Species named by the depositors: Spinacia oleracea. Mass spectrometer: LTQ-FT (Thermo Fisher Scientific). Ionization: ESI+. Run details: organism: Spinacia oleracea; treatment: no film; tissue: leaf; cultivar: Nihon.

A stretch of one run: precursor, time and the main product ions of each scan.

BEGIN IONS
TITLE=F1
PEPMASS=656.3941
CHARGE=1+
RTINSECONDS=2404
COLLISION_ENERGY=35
637.553 100
620.144 79
596.437 64
582.211 48
597.431 32
444.256 30
375.015 28
370.287 24
516.962 21
541.198 21
625.374 20
445.381 20
250.311 19
638.715 16
195.087 15
349.999 12
628.593 12
457.349 6
END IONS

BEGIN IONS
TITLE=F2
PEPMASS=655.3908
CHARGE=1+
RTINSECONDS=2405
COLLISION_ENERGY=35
443.098 100
637.493 78
636.464 69
196.239 58
612.043 56
589.356 52
393.311 37
620.393 35
556.630 29
376.464 23
325.263 22
260.239 17
390.997 16
217.131 15
607.424 13
506.251 12
END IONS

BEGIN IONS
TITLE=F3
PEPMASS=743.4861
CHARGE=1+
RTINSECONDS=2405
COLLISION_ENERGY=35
571.426 100
693.745 41
655.738 15
725.310 13
607.262 12
684.230 8
646.676 8
311.338 7
608.230 7
647.320 7
335.223 5
679.309 5
727.826 4
606.502 4
555.151 4
END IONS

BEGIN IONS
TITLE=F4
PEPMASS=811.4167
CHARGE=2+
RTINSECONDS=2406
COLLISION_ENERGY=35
736.609 100
680.102 62
666.075 22
737.546 19
1164.481 17
722.665 16
788.115 15
681.019 14
1165.463 14
1221.458 9
1222.464 9
1066.523 8
1065.478 8
667.082 7
1166.406 7
727.629 6
793.274 5
1223.594 5
994.431 5
723.402 5
788.841 4
END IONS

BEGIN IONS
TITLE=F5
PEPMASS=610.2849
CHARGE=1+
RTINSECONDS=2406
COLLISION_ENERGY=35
397.240 100
448.159 98
577.213 24
398.255 23
449.210 22
195.129 17
436.093 14
365.232 13
236.142 9
368.181 8
578.201 8
366.234 4
END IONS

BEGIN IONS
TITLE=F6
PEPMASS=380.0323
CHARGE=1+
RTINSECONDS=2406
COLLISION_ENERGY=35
311.987 100
311.192 36
310.137 10
END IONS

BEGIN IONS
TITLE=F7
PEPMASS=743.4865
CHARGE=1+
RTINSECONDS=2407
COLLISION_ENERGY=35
571.433 100
655.745 32
607.329 23
693.471 18
311.155 14
725.404 12
608.239 11
724.763 9
646.365 8
335.162 7
631.544 5
656.584 4
317.100 4
694.370 4
680.829 4
END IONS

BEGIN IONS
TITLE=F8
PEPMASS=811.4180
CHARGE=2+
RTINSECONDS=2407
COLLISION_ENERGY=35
736.579 100
680.039 73
666.097 22
1164.427 18
722.651 18
1165.486 17
737.455 17
680.939 16
788.102 14
1221.511 10
1065.369 10
1222.512 8
793.138 8
1066.419 6
727.677 6
666.955 5
1166.492 5
788.879 5
994.374 4
723.476 4
END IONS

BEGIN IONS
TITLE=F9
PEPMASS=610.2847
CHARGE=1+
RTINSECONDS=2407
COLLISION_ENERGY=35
448.201 100
397.192 96
577.199 23
398.215 23
449.219 22
195.171 17
365.238 14
368.191 11
436.187 11
236.145 8
578.253 8
366.199 5
END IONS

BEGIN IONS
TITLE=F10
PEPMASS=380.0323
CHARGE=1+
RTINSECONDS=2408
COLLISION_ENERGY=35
311.943 100
310.998 33
310.031 10
END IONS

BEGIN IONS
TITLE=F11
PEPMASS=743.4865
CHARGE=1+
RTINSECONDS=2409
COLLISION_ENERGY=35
571.401 100
693.444 30
607.377 21
655.836 20
646.712 12
608.246 11
684.059 11
311.315 6
534.409 6
680.093 5
315.326 4
725.287 4
END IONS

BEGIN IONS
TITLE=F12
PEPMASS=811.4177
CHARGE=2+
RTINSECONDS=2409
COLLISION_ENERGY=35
736.599 100
680.020 67
666.126 26
1164.417 19
737.494 18
722.628 17
1165.451 17
787.998 15
680.860 13
1221.420 10
1065.492 10
1222.464 9
793.216 9
728.083 8
1066.405 8
723.324 6
994.362 6
1166.502 5
789.021 4
995.309 4
END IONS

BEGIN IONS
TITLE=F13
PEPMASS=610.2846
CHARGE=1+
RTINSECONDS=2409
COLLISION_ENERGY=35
448.201 100
397.222 98
398.212 23
577.241 23
449.223 22
195.084 17
365.206 15
436.185 12
368.121 12
236.196 9
578.335 9
366.315 4
END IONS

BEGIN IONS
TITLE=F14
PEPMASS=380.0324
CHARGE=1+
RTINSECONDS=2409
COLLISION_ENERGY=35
311.939 100
311.008 32
310.099 12
END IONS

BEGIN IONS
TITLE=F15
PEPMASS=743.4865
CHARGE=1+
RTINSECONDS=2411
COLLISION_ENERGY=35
571.408 100
693.407 31
607.357 28
655.836 19
724.878 16
694.584 7
684.477 7
679.890 6
687.413 5
612.424 4
END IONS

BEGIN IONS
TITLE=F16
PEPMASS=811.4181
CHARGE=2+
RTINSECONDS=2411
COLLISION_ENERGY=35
736.575 100
680.075 65
666.083 22
1164.419 20
737.436 15
1165.491 13
722.984 12
788.683 12
722.302 12
681.013 11
787.791 11
1221.470 10
1065.344 9
1222.489 7
727.976 6
793.214 6
1066.341 6
1166.450 5
994.293 4
END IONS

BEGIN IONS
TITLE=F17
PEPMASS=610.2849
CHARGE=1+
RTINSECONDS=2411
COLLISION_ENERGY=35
448.191 100
397.224 97
398.220 23
449.183 22
577.243 21
195.207 18
436.084 12
365.198 12
368.173 10
236.120 10
578.288 10
366.168 5
END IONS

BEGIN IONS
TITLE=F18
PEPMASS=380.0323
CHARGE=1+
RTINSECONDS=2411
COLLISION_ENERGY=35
311.928 100
310.995 32
309.989 9
END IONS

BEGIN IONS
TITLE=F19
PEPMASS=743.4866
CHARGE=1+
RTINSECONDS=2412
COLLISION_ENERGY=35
571.490 100
607.315 28
693.815 17
655.966 15
693.190 14
725.216 14
608.284 11
311.182 10
335.381 6
673.159 6
657.804 5
679.995 5
646.284 5
421.227 5
561.287 5
313.235 5
731.822 4
305.203 4
653.328 4
END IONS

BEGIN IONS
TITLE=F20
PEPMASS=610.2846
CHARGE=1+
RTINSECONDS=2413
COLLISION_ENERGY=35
448.195 100
397.236 99
577.182 28
449.278 25
398.296 22
195.189 16
365.227 16
436.144 11
368.167 11
236.159 9
578.218 8
366.148 4
END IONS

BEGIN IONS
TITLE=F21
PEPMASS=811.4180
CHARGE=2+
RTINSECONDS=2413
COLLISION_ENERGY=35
736.917 100
680.067 97
736.263 73
1164.458 28
788.046 26
722.632 25
1165.489 25
666.478 21
680.830 18
665.744 16
1221.396 14
1222.396 14
1065.404 11
1066.515 10
793.476 10
994.363 8
1166.486 7
727.658 7
788.885 5
723.499 5
308.168 4
995.389 4
END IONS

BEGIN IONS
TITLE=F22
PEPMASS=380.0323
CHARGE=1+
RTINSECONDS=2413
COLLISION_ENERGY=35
311.956 100
311.090 31
310.093 10
END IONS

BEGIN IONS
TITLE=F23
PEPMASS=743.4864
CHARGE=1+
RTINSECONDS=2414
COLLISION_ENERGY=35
571.429 100
693.583 34
646.581 22
655.682 22
607.426 20
724.982 15
680.618 11
311.222 9
608.169 9
335.302 8
602.510 6
656.604 6
606.250 6
433.159 5
END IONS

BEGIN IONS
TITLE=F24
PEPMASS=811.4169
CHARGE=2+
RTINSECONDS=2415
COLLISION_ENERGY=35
680.021 100
736.956 82
736.233 72
788.081 25
1164.427 25
1165.414 19
722.964 18
665.757 16
666.480 15
722.327 14
793.212 14
680.970 13
1221.442 13
1222.477 11
1065.401 11
1066.491 7
994.304 7
727.609 6
308.171 6
728.336 5
1166.529 5
1223.454 5
788.892 4
END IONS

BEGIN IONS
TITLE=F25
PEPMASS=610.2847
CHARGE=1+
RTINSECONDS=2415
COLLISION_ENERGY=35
397.207 100
448.170 97
398.233 24
577.240 23
449.209 22
195.144 17
365.157 14
368.190 11
436.178 11
578.310 8
236.243 8
366.268 4
END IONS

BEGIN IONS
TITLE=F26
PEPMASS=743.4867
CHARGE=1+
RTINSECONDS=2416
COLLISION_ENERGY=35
571.323 100
684.170 26
656.292 25
607.293 18
693.553 18
655.676 15
317.337 14
730.739 13
725.159 12
694.781 10
311.233 7
647.019 6
686.791 6
646.197 5
679.674 5
497.475 5
684.954 5
315.147 4
END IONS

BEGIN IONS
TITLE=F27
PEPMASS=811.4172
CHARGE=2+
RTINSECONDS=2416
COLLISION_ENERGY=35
736.581 100
680.019 65
666.108 24
1164.435 19
722.648 19
737.434 16
680.970 15
788.524 14
1165.463 13
1065.412 10
787.848 9
1222.510 9
1221.476 8
727.665 7
666.994 7
793.990 6
793.047 6
1166.545 6
1066.395 5
994.328 5
308.332 4
END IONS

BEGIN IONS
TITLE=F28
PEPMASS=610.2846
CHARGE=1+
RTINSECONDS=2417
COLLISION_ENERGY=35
397.200 100
448.144 100
449.167 24
577.172 24
398.280 23
195.088 17
365.216 13
436.162 12
368.147 11
236.126 11
578.273 10
366.209 5
174.081 4
END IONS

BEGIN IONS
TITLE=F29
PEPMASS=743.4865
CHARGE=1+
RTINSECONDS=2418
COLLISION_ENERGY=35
571.416 100
693.501 33
607.344 28
656.100 25
722.196 14
679.991 13
725.247 9
658.168 8
662.091 7
609.260 7
335.342 6
646.827 6
311.254 5
602.748 5
684.474 4
657.117 4
END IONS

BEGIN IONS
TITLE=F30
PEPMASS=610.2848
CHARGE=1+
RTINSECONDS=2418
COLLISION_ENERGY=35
397.228 100
448.133 99
577.188 24
398.212 23
449.174 23
195.085 19
365.188 14
436.072 13
368.099 13
236.133 12
578.212 8
366.168 5
END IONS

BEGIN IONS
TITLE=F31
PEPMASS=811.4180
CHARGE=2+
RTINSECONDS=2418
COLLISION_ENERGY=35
736.518 100
680.014 70
666.089 26
737.376 22
788.047 21
1164.459 21
680.975 16
1165.487 16
723.068 14
1221.441 13
1065.417 11
722.327 10
1222.458 9
727.855 7
1066.434 6
994.340 5
1166.477 5
788.984 4
END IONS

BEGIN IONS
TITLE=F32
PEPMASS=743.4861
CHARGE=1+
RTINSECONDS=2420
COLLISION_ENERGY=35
571.277 100
693.668 43
655.820 31
725.152 12
335.166 11
694.332 10
607.356 8
711.823 7
731.939 5
497.528 5
727.992 5
681.482 5
725.864 5
END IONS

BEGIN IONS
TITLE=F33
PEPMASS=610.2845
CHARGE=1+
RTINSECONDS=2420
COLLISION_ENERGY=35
397.187 100
448.139 99
577.161 23
398.266 23
449.248 22
195.188 17
365.235 12
368.128 10
436.131 10
578.275 8
236.176 8
366.230 5
END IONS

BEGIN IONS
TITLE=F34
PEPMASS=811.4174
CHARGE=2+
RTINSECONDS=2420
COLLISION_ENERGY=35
736.597 100
680.013 66
666.076 21
1164.430 18
680.915 16
1165.438 15
737.417 14
723.042 14
788.118 13
722.262 10
1065.386 9
1222.423 9
1221.440 8
727.606 8
793.143 7
1066.387 7
1166.489 6
793.922 4
END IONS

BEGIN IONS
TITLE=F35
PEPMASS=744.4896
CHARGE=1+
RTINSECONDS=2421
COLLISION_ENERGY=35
572.325 100
656.558 27
590.361 16
726.175 12
467.324 11
608.195 10
655.898 10
726.903 8
711.126 8
311.251 7
299.700 7
364.970 5
END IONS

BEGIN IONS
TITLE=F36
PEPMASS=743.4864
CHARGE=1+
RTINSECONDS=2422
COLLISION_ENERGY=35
571.396 100
693.568 44
607.214 29
656.069 23
684.315 16
646.057 13
694.236 10
311.337 8
308.703 7
315.137 7
725.081 7
511.431 6
679.049 5
391.233 4
680.029 4
END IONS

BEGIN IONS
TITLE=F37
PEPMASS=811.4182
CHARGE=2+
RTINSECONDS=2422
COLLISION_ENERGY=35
736.621 100
680.094 76
666.045 23
737.452 22
1164.524 18
1165.473 17
788.062 15
680.932 13
1222.483 12
723.064 12
1221.461 10
722.308 8
1065.405 8
1066.426 7
793.115 7
666.823 6
789.008 6
727.554 5
1166.444 5
793.940 5
994.333 5
308.236 4
END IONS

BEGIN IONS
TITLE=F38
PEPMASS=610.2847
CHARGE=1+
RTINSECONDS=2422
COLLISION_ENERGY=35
448.201 100
397.224 89
398.251 21
577.251 20
449.191 19
195.128 19
436.109 13
365.161 13
368.137 11
236.158 9
578.353 7
366.292 5
END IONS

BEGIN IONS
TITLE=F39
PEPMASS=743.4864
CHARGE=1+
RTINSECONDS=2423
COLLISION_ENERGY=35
571.529 100
607.286 31
693.650 31
655.815 31
589.446 22
311.253 18
646.544 17
725.106 16
687.654 15
727.095 14
679.941 11
570.915 9
656.508 8
694.407 8
335.160 8
511.575 7
455.969 6
689.169 6
608.304 6
317.074 6
471.064 6
714.917 6
685.472 5
531.192 4
END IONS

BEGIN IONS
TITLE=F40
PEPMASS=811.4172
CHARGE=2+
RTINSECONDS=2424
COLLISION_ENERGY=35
736.582 100
680.077 71
666.078 23
722.684 19
1164.440 18
737.431 18
788.166 16
1165.455 15
680.962 11
1221.469 10
1222.481 8
793.129 8
1065.360 7
727.819 7
1066.389 5
723.477 5
793.948 5
994.435 5
1166.464 5
995.409 4
308.205 4
END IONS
